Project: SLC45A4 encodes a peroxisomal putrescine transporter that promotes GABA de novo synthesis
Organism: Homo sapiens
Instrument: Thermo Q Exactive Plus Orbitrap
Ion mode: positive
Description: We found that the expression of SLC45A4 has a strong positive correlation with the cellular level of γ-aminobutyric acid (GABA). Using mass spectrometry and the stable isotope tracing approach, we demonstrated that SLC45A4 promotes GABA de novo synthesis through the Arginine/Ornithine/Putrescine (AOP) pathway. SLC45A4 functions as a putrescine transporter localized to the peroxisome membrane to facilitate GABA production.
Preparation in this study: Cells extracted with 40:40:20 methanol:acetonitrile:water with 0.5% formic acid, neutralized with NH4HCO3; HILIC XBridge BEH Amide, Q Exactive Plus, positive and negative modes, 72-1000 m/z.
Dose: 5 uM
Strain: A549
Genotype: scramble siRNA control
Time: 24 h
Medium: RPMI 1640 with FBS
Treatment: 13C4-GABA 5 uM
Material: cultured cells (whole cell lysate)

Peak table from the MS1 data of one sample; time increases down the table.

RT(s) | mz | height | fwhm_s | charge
85 | 183.061 | 1.2e5 | 28 | -
85 | 351.001 | 8.7e4 | 8 | -
85 | 438.942 | 6.6e4 | 13 | -
85 | 397.966 | 6.3e4 | 16 | -
85 | 356.990 | 5.8e4 | 13 | -
85 | 436.944 | 5.0e4 | 6 | -
86 | 297.006 | 1.0e5 | 28 | -
86 | 195.031 | 4.9e4 | 3 | -
86 | 225.109 | 4.9e4 | 2 | -
86 | 331.208 | 4.1e4 | 3 | -
86 | 257.099 | 4.0e4 | 9 | -
86 | 154.645 | 1.6e5 | 4 | -
86 | 266.172 | 6.7e4 | 3 | -
86 | 184.024 | 6.5e4 | 19 | -
86 | 175.152 | 6.5e4 | 13 | -
86 | 264.977 | 6.3e4 | 13 | -
86 | 424.962 | 5.6e4 | 15 | -
86 | 362.982 | 5.0e4 | 26 | -
86 | 195.624 | 2.0e5 | 4 | -
86 | 196.126 | 9.0e4 | 8 | -
86 | 130.123 | 6.8e4 | 10 | -
86 | 90.977 | 6.2e4 | 16 | -
86 | 226.047 | 5.8e4 | 16 | -
86 | 117.091 | 5.1e4 | 2 | -
86 | 322.196 | 4.6e4 | 10 | -
87 | 97.992 | 1.3e5 | 18 | -
87 | 91.441 | 6.2e4 | 6 | -
87 | 292.959 | 5.8e4 | 11 | -
87 | 155.643 | 5.7e4 | 3 | -
87 | 508.990 | 5.5e4 | 8 | -
87 | 106.972 | 5.4e4 | 11 | -
87 | 208.075 | 5.3e4 | 26 | -
87 | 182.025 | 2.5e5 | 21 | -
87 | 183.024 | 2.4e5 | 23 | -
87 | 159.185 | 2.1e5 | 15 | -
87 | 157.083 | 1.5e5 | 9 | -
87 | 240.975 | 1.5e5 | 22 | -
87 | 196.619 | 9.6e4 | 4 | -
87 | 147.162 | 8.7e4 | 13 | -
87 | 460.962 | 7.7e4 | 17 | -
87 | 315.963 | 6.4e4 | 21 | -
87 | 323.039 | 2.9e5 | 21 | -
87 | 239.665 | 2.3e5 | 10 | -
87 | 154.005 | 2.2e5 | 26 | -
87 | 107.120 | 1.8e5 | 13 | -
87 | 112.112 | 1.8e5 | 15 | -
87 | 184.971 | 1.3e5 | 16 | -
87 | 455.979 | 1.3e5 | 17 | -
87 | 196.952 | 1.0e5 | 13 | -
87 | 584.975 | 1.0e5 | 11 | -
87 | 156.138 | 9.9e4 | 7 | -
87 | 578.958 | 8.7e4 | 10 | -
87 | 337.983 | 5.8e4 | 25 | -
87 | 503.976 | 5.8e4 | 11 | -
87 | 195.044 | 5.4e4 | 25 | -
87 | 449.336 | 5.0e4 | 20 | -
87 | 348.977 | 4.9e4 | 3 | -
87 | 355.154 | 3.9e4 | 5 | -
88 | 143.994 | 2.9e5 | 21 | -
88 | 231.254 | 2.6e5 | 10 | -
88 | 181.981 | 2.5e5 | 15 | 1
88 | 419.274 | 2.4e5 | 29 | -
88 | 339.970 | 1.5e5 | 17 | -
88 | 340.996 | 1.2e5 | 23 | -
88 | 211.012 | 1.2e5 | 15 | -
88 | 256.175 | 8.7e4 | 22 | -
88 | 411.009 | 7.7e4 | 15 | -
88 | 72.081 | 6.6e4 | 31 | -
88 | 344.227 | 5.3e4 | 7 | -
88 | 680.479 | 4.4e4 | 4 | -
88 | 660.960 | 4.1e4 | 5 | -
88 | 358.011 | 1.9e5 | 15 | -
88 | 104.107 | 1.2e5 | 20 | -
88 | 198.951 | 9.4e4 | 17 | -
88 | 301.140 | 7.6e4 | 22 | -
88 | 159.659 | 4.6e4 | 11 | -
88 | 298.994 | 1.5e5 | 14 | -
88 | 183.032 | 1.3e5 | 22 | -
88 | 232.657 | 1.0e5 | 10 | -
88 | 202.026 | 8.7e4 | 17 | -
88 | 168.946 | 8.5e4 | 20 | -
88 | 301.983 | 7.8e4 | 16 | -
88 | 92.071 | 7.7e4 | 13 | -
88 | 115.619 | 7.2e4 | 12 | -
88 | 265.176 | 6.9e4 | 18 | -
88 | 240.167 | 5.4e4 | 8 | -
88 | 300.201 | 5.0e4 | 11 | -
88 | 214.953 | 4.0e4 | 9 | -
88 | 169.133 | 3.9e4 | 3 | -
88 | 399.177 | 3.5e4 | 3 | -
88 | 200.946 | 3.4e4 | 3 | -
89 | 486.995 | 1.1e5 | 13 | -
89 | 261.130 | 8.4e4 | 10 | -
89 | 160.181 | 8.2e4 | 11 | -
89 | 116.107 | 7.4e4 | 22 | -
89 | 126.022 | 7.2e4 | 19 | -
89 | 89.079 | 6.1e4 | 41 | -
89 | 80.989 | 5.7e4 | 17 | -
89 | 201.996 | 4.2e4 | 2 | -
89 | 542.965 | 4.2e4 | 8 | -
89 | 520.917 | 4.2e4 | 7 | -
89 | 139.018 | 1.3e5 | 21 | -
89 | 281.951 | 1.2e5 | 17 | -
89 | 112.979 | 1.2e5 | 20 | -
89 | 74.061 | 7.0e4 | 41 | -
89 | 274.974 | 5.5e4 | 15 | -
89 | 272.200 | 4.8e4 | 40 | -
89 | 141.138 | 3.8e4 | 22 | -
89 | 393.351 | 3.8e4 | 3 | -
89 | 256.964 | 2.7e5 | 17 | -
89 | 496.956 | 2.7e5 | 16 | -
89 | 204.226 | 2.5e5 | 10 | -
89 | 281.029 | 9.7e4 | 27 | -
89 | 264.985 | 8.2e4 | 14 | -
89 | 414.953 | 7.3e4 | 14 | -
89 | 602.920 | 3.5e4 | 4 | -
90 | 106.086 | 1.8e5 | 18 | -
90 | 208.024 | 1.3e5 | 19 | -
90 | 480.978 | 1.1e5 | 17 | -
90 | 116.986 | 9.2e4 | 18 | -
90 | 86.097 | 7.4e4 | 31 | -
90 | 183.011 | 6.8e4 | 16 | -
90 | 243.053 | 4.9e4 | 11 | -
90 | 234.917 | 4.9e4 | 15 | -
90 | 300.023 | 4.1e4 | 6 | -
90 | 568.998 | 3.2e4 | 5 | -
90 | 225.997 | 2.1e5 | 17 | -
90 | 202.019 | 7.8e4 | 15 | -
90 | 224.008 | 7.4e4 | 16 | -
90 | 140.999 | 5.2e4 | 18 | -
90 | 250.948 | 4.4e4 | 14 | -
90 | 156.102 | 4.3e4 | 9 | -
90 | 223.173 | 4.3e4 | 35 | -
90 | 282.013 | 2.5e5 | 19 | -
90 | 147.112 | 8.8e4 | 29 | -
90 | 100.087 | 7.6e4 | 18 | -
90 | 224.000 | 7.0e4 | 15 | -
90 | 342.960 | 6.9e4 | 13 | -
90 | 129.649 | 6.7e4 | 12 | -
90 | 324.041 | 6.1e4 | 18 | -
90 | 248.169 | 4.1e4 | 2 | -
90 | 90.055 | 3.9e4 | 18 | -
91 | 134.117 | 1.3e5 | 21 | -
91 | 90.092 | 1.1e5 | 28 | -
91 | 158.972 | 9.2e4 | 29 | -
91 | 129.052 | 8.5e4 | 11 | -
91 | 330.008 | 6.8e4 | 16 | -
91 | 210.956 | 6.3e4 | 14 | -
91 | 322.005 | 6.2e4 | 22 | -
91 | 175.180 | 6.2e4 | 15 | -
91 | 112.087 | 6.1e4 | 20 | -
91 | 139.050 | 5.6e4 | 17 | -
91 | 115.131 | 5.0e4 | 9 | -
91 | 96.045 | 4.7e4 | 37 | -
91 | 404.992 | 2.8e5 | 17 | 1
91 | 299.970 | 1.7e5 | 22 | -
91 | 245.042 | 1.2e5 | 19 | -
91 | 286.941 | 9.5e4 | 14 | -
91 | 316.985 | 9.2e4 | 13 | -
91 | 87.056 | 7.9e4 | 35 | -
91 | 280.979 | 4.9e4 | 22 | -
91 | 359.991 | 4.2e4 | 7 | -
91 | 118.086 | 2.4e5 | 23 | -
91 | 186.043 | 1.6e5 | 17 | -
91 | 185.045 | 1.2e5 | 16 | -
91 | 378.959 | 1.2e5 | 22 | -
91 | 398.988 | 9.7e4 | 12 | -
91 | 101.071 | 8.2e4 | 29 | -
91 | 115.087 | 7.0e4 | 27 | -
91 | 562.981 | 4.8e4 | 8 | -
91 | 283.014 | 4.7e4 | 10 | -
91 | 89.060 | 4.3e4 | 36 | -
92 | 204.015 | 2.5e5 | 18 | -
92 | 364.016 | 2.3e5 | 18 | 1
92 | 177.007 | 2.0e5 | 18 | -
92 | 176.996 | 1.9e5 | 18 | -
92 | 323.002 | 1.9e5 | 14 | -
92 | 152.948 | 1.7e5 | 33 | -
92 | 255.980 | 1.7e5 | 26 | -
92 | 104.071 | 8.8e4 | 25 | -
92 | 215.977 | 7.4e4 | 14 | -
92 | 240.002 | 5.8e4 | 21 | -
92 | 307.062 | 4.7e4 | 16 | -
92 | 282.025 | 3.7e4 | 8 | -
92 | 320.895 | 3.5e4 | 5 | -
92 | 219.017 | 2.1e5 | 13 | -
92 | 266.974 | 1.3e5 | 15 | -
92 | 194.117 | 1.0e5 | 26 | -
92 | 154.946 | 7.5e4 | 35 | -
92 | 440.002 | 5.6e4 | 21 | -
92 | 179.035 | 5.4e4 | 19 | -
92 | 237.028 | 5.3e4 | 13 | -
92 | 145.133 | 4.3e4 | 16 | -
92 | 146.081 | 3.6e4 | 1 | -
92 | 536.948 | 3.3e4 | 4 | -
92 | 207.027 | 1.1e5 | 16 | -
92 | 136.062 | 7.1e4 | 41 | -
92 | 178.122 | 6.8e4 | 20 | -
92 | 165.013 | 5.5e4 | 12 | -
92 | 180.138 | 3.6e4 | 2 | -
